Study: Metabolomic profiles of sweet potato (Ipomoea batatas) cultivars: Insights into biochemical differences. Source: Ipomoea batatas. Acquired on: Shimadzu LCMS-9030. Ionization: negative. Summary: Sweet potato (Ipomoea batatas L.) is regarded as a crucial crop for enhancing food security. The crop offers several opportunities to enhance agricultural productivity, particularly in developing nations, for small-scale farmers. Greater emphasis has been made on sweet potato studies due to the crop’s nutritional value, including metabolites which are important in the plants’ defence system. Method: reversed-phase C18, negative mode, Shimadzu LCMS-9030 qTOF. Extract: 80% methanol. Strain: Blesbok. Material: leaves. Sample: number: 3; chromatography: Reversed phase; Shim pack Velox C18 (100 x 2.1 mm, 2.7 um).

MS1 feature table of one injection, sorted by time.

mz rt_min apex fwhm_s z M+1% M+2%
577.8312 6.92 3.4e3 2 - - -
995.6146 6.92 9.3e2 4 - - -
561.4650 6.92 2.4e3 2 - - -
574.1892 6.92 2.3e3 8 - - -
577.5503 6.92 2.1e3 5 - - -
579.8327 6.92 1.8e3 3 - - -
575.1916 6.92 1.5e3 7 - - -
715.3690 6.92 1.0e3 12 1 70 -
556.3007 6.93 1.0e3 7 - - -
579.8462 6.93 2.5e3 2 - - -
561.4929 6.93 1.3e3 2 - - -
605.2316 6.93 1.1e3 8 - - -
554.2740 6.93 3.5e3 12 - - -
637.2651 6.93 1.7e3 16 - - -
727.4038 6.93 9.9e2 5 - - -
561.4806 6.94 2.1e3 2 - - -
564.4728 6.94 1.3e3 5 - - -
564.4543 6.94 1.2e3 8 - - -
577.0555 6.94 2.4e3 2 1 56 -
577.9198 6.94 1.8e3 2 - - -
579.1852 6.95 1.4e3 5 - - -
279.2334 6.95 1.1e3 13 - - -
577.5251 6.95 1.9e3 3 - - -
577.9732 6.95 2.2e3 2 - - -
864.3918 6.95 1.9e3 12 - - -
579.8783 6.95 1.8e3 2 - - -
564.4838 6.95 1.6e3 2 - - -
593.1589 6.95 1.4e3 3 - - -
555.3047 6.95 9.9e2 4 - - -
561.4710 6.96 2.8e3 1 - - -
522.2755 6.96 1.9e3 8 - - -
577.6253 6.96 1.7e3 3 - - -
620.1952 6.96 1.1e3 9 1 64 -
648.2685 6.96 1.2e3 4 - - -
579.8719 6.97 1.0e3 2 - - -
578.0794 6.97 3.0e3 2 - - -
561.4618 6.97 2.4e3 1 - - -
577.9939 6.97 2.3e3 2 - - -
593.1496 6.97 1.3e3 3 - - -
694.2022 6.97 9.2e2 7 - - -
594.4251 6.98 1.5e3 3 - - -
279.1642 6.98 1.5e3 10 - - -
577.5940 6.98 1.8e3 2 2 104 -
561.4799 6.98 1.6e3 2 - - -
572.2985 6.98 1.2e3 7 - - -
578.6205 6.98 1.0e3 2 - - -
596.2831 6.98 1.6e3 8 - - -
577.8118 6.98 1.6e3 3 - - -
577.4969 6.98 1.4e3 3 - - -
553.3020 6.99 1.0e3 2 - - -
578.1808 6.99 2.0e3 2 - - -
662.2648 6.99 1.4e3 8 - - -
593.4432 6.99 2.0e3 6 - - -
577.0688 6.99 1.7e3 3 - - -
578.3768 6.99 1.5e3 5 - - -
577.8342 6.99 1.3e3 2 - - -
579.9078 6.99 9.4e2 2 - - -
561.4467 7.00 9.2e2 3 - - -
542.2514 7.00 2.6e3 9 1 31 -
577.5394 7.00 2.0e3 2 - - -
577.9367 7.00 1.4e3 2 - - -
577.9106 7.01 1.5e3 2 - - -
594.3970 7.01 1.2e3 2 - - -
577.1701 7.01 3.1e3 3 - - -
849.3722 7.01 1.1e3 10 - - -
593.1828 7.02 1.3e3 3 - - -
729.2484 7.02 1.0e3 7 - - -
499.2088 7.03 1.6e3 8 - - -
593.1606 7.03 1.3e3 3 - - -
577.9769 7.03 1.1e3 1 - - -
579.3949 7.03 1.2e3 1 - - -
543.1472 7.03 1.0e3 9 - - -
577.1308 7.04 2.8e3 2 - - -
295.2282 7.04 1.7e3 6 - - -
515.2002 7.05 2.2e3 15 1 31 -
500.2722 7.06 1.1e3 8 - - -
593.4128 7.06 2.3e3 1 - - -
594.4138 7.06 1.5e3 3 - - -
515.7016 7.07 1.6e3 6 - - -
651.2806 7.07 1.0e3 7 - - -
578.3944 7.07 9.1e2 2 - - -
636.2623 7.07 3.7e3 17 - - -
578.4132 7.07 1.1e3 2 - - -
353.2011 7.08 3.5e3 9 - - -
587.3451 7.08 1.6e3 4 - - -
632.3195 7.08 3.1e3 8 1 34 -
554.3031 7.08 3.0e3 7 - - -
511.2088 7.08 1.7e3 10 - - -
506.3077 7.08 1.5e3 5 - - -
531.3189 7.08 1.9e3 5 - - -
519.2741 7.09 2.4e3 9 - - -
650.2784 7.09 2.1e3 8 - - -
577.4135 7.09 1.6e3 2 - - -
419.2212 7.09 2.2e3 9 1 26 -
766.5268 7.09 1.8e3 7 - - -
556.3016 7.09 1.2e3 9 - - -
762.5305 7.10 2.0e3 7 - - -
616.3031 7.10 1.7e3 8 - - -
764.5286 7.10 2.3e3 7 - - -
566.3381 7.11 3.3e3 16 - - -
701.3564 7.11 2.8e3 9 1 45 -
313.1690 7.11 9.2e2 2 - - -
564.4721 7.11 2.2e3 1 - - -
555.3084 7.14 1.2e3 9 - - -
527.3006 7.14 1.0e3 5 - - -
621.2377 7.14 1.9e3 6 1 39 -
375.1854 7.14 1.4e3 6 - - -
126.9047 7.14 1.4e3 41 - - -
313.1658 7.14 1.1e3 2 - - -
312.1722 7.15 3.2e3 16 - - -
513.3222 7.15 1.0e3 4 - - -
379.1566 7.15 1.0e3 5 - - -
580.1909 7.16 1.3e3 1 - - -
595.4367 7.17 3.2e3 2 - - -
637.2560 7.17 1.4e3 1 - - -
540.3322 7.17 1.4e3 7 - - -
553.3163 7.18 1.1e3 4 - - -
579.5764 7.18 1.1e3 2 - - -
579.5543 7.18 1.4e3 7 - - -
595.5270 7.18 1.3e3 2 - - -
579.6134 7.18 1.1e3 2 - - -
595.8806 7.18 9.8e2 1 3 131 -
275.1688 7.18 9.6e2 10 - - -
596.0408 7.18 1.6e3 4 - - -
596.1454 7.18 1.4e3 5 - - -
580.8388 7.18 1.3e3 5 3 56 -
595.7475 7.18 9.8e2 3 - - -
581.0728 7.18 9.4e2 7 - - -
596.4100 7.19 2.8e3 7 - - -
595.9491 7.19 1.8e3 3 - - -
595.7676 7.19 1.4e3 3 - - -
595.6235 7.19 1.3e3 1 - - -
596.5064 7.19 1.2e3 2 - - -
663.4224 7.19 1.1e3 2 - - -
580.4636 7.19 1.9e3 2 - - -
595.6718 7.19 1.4e3 1 - - -
597.2378 7.19 9.7e2 2 - - -
579.0658 7.19 9.1e2 1 3 94 -
596.5444 7.20 1.3e3 2 - - -
597.0680 7.20 1.6e3 7 - - -
733.2183 7.20 9.8e2 6 - - -
679.2109 7.20 9.5e2 6 - - -
596.2525 7.20 1.3e3 3 - - -
580.8878 7.20 1.3e3 1 - - -
579.8880 7.20 1.1e3 2 - - -
595.7130 7.20 1.0e3 3 - - -
869.3757 7.21 2.4e3 14 1 55 -
580.1969 7.21 1.5e3 3 - - -
580.4319 7.21 2.7e3 3 - - -
583.2885 7.21 1.3e3 13 - - -
719.2029 7.21 9.4e2 8 - - -
596.9797 7.21 1.5e3 8 1 54 -
596.1293 7.21 1.4e3 7 - - -
580.2318 7.21 1.2e3 2 - - -
696.2189 7.22 2.1e3 6 - - -
595.8667 7.22 2.1e3 2 - - -
596.9489 7.22 1.9e3 8 - - -
596.7438 7.22 1.4e3 7 - - -
597.8689 7.22 1.1e3 2 - - -
580.8439 7.22 1.0e3 4 - - -
580.9797 7.22 9.3e2 2 - - -
596.5341 7.22 2.2e3 2 - - -
596.9207 7.22 1.6e3 7 - - -
596.1114 7.22 1.0e3 4 - - -
580.2177 7.22 2.1e3 2 - - -
580.8774 7.22 1.5e3 1 2 53 -
597.4973 7.22 1.1e3 3 - - -
271.2279 7.22 1.1e3 6 - - -
579.5426 7.23 2.1e3 2 - - -
595.8034 7.23 1.8e3 4 1 62 -
506.3264 7.23 1.8e3 12 - - -
596.0223 7.23 1.7e3 4 - - -
580.3935 7.23 1.6e3 7 - - -
579.8320 7.23 1.3e3 3 - - -
581.0070 7.23 1.0e3 1 - - -
596.6847 7.23 1.0e3 5 - - -
596.0918 7.23 2.2e3 2 2 93 -
697.2173 7.23 1.5e3 7 - - -
735.2095 7.23 1.5e3 6 - - -
597.0074 7.23 1.4e3 7 - - -
595.6471 7.23 1.4e3 5 - - -
749.2220 7.23 1.1e3 7 - - -
580.9230 7.23 1.1e3 7 - - -
595.8957 7.24 2.0e3 1 - - -
653.2504 7.24 1.5e3 8 1 47 -
596.5726 7.24 1.2e3 5 - - -
579.6979 7.24 1.1e3 1 - - -
579.9917 7.24 1.0e3 2 - - -
463.2478 7.24 1.0e3 14 - - -
579.9084 7.24 1.3e3 2 - - -
579.8148 7.24 1.3e3 1 - - -
596.7761 7.24 1.2e3 8 - - -
699.2457 7.24 1.0e3 7 - - -
581.1463 7.24 1.4e3 1 - - -
580.5172 7.24 1.1e3 1 - - -
579.5144 7.24 1.1e3 5 - - -
581.0390 7.24 1.1e3 8 - - -
736.2123 7.24 9.9e2 5 - - -
580.7198 7.24 9.2e2 7 - - -
596.8663 7.25 1.6e3 8 - - -
